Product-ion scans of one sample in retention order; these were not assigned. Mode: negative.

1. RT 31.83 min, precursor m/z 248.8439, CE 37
Product m/z: 248.844 148.920 112.986 98.949
norm. int.: 967 516 10000 6191

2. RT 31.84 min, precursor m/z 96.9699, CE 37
Product m/z: 96.971 78.959
norm. int.: 869 10000

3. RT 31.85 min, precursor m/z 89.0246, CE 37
Product m/z: 89.025 85.771 76.564 66.634 64.252 63.369 62.957 60.027
norm. int.: 10000 2644 2551 2454 2401 2666 3074 2922

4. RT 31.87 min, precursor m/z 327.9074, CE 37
Product m/z: 153.184 126.905 109.404 106.881 78.372 71.586 67.656 54.745
norm. int.: 626 10000 679 656 533 674 596 550

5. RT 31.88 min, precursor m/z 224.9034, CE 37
Product m/z: 224.903 126.905
norm. int.: 379 10000

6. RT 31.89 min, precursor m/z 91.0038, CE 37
Product m/z: 89.077 79.419 73.755 53.281 50.838
norm. int.: 10000 9141 9946 9678 9854

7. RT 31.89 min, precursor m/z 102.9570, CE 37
Product m/z: 96.815 88.620 74.371 72.398 72.395 59.014
norm. int.: 7432 7812 8179 10000 8379 9453

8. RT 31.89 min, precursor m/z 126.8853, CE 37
Product m/z: 127.050 126.905
norm. int.: 58 10000

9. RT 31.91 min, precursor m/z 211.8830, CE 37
Product m/z: 211.883 162.658 126.905 110.177 72.382 70.337 51.759
norm. int.: 502 455 10000 406 772 461 371

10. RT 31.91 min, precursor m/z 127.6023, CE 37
Product m/z: 72.065 67.011
norm. int.: 10000 4592

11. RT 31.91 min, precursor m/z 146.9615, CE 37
Product m/z: 120.118 80.370 79.210 58.463
norm. int.: 8999 9956 10000 9375

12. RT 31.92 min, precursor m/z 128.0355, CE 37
Product m/z: 128.036 121.590 118.171 71.715 66.764 54.708
norm. int.: 10000 1002 1107 3970 1179 1126

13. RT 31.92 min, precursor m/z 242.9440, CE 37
Product m/z: 174.957 160.890 146.962 118.967 65.956 55.996
norm. int.: 10000 295 4883 2209 313 321

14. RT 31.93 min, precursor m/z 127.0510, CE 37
Product m/z: 127.049 126.905
norm. int.: 76 10000

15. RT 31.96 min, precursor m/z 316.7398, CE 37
Product m/z: 316.740 126.905 112.986
norm. int.: 10000 2483 853

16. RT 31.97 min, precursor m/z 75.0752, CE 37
Product m/z: 72.993
norm. int.: 10000

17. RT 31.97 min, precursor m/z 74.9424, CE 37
Product m/z: 72.993
norm. int.: 10000

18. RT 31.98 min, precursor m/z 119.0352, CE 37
Product m/z: 119.035 79.496 73.549 72.993 72.412 70.575 59.748
norm. int.: 10000 4414 4944 7754 9004 5269 3892

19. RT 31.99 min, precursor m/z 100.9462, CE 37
Product m/z: 100.946 84.951 80.988 61.945
norm. int.: 10000 399 87 101

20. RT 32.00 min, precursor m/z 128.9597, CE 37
Product m/z: 122.586 116.629 107.929 81.617 72.393
norm. int.: 4287 5205 4460 4895 10000

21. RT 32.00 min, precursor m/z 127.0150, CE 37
Product m/z: 127.049 126.905
norm. int.: 76 10000

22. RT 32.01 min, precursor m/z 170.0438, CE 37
Product m/z: 139.417 102.056 81.153 72.964 72.513
norm. int.: 486 10000 494 475 691

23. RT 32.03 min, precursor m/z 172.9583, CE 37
Product m/z: 154.948 109.025 75.009 51.032
norm. int.: 6104 316 10000 361

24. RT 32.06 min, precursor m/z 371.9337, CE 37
Product m/z: 142.829 134.198 130.718 126.905 113.581 105.546 95.382 87.445 87.375 81.270 72.416
norm. int.: 423 335 395 10000 338 356 388 360 343 469 486

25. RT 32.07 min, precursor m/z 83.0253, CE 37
Product m/z: 83.025 72.317 67.086 65.501 65.191 62.485 51.597
norm. int.: 10000 1002 931 1039 1168 1014 1171

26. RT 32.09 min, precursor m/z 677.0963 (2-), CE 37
Product m/z: 1294.902 820.591 770.326 677.098 328.060 326.044 224.953 180.174 180.113 167.044 142.106 107.237 63.547
norm. int.: 1420 1725 1624 2131 10000 8413 1381 1197 1137 1987 1254 1137 1227

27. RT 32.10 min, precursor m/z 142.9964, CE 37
Product m/z: 97.391 79.639 77.327 75.009 71.187 70.445 53.897
norm. int.: 1083 811 644 3672 776 10000 745

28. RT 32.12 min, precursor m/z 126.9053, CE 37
Product m/z: 126.905
norm. int.: 10000

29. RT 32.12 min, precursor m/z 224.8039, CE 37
Product m/z: 224.805 126.905 98.950 92.127
norm. int.: 10000 6870 526 573

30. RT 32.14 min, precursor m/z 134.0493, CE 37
Product m/z: 134.048 107.037 79.792 74.483 69.547
norm. int.: 10000 3728 436 399 461

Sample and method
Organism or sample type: Mus musculus
MS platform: Thermo Q Exactive Plus Orbitrap
Preparation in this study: Hepatocytes extracted on dry ice with 80:20 methanol:water, dried, reconstituted in acetonitrile:methanol:water; mixed mode HILICpak VT50 2D column, Q Exactive Plus, negative ESI, full MS 65-975 m/z.
Study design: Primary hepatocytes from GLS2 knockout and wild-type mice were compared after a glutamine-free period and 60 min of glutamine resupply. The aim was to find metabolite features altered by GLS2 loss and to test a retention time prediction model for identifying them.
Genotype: GLS2 knockout
Material: primary hepatocytes
Time: 60 min after glutamine
Treatment: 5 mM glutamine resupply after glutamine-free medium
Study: GLS2KO vs WT mouse hepatocytes
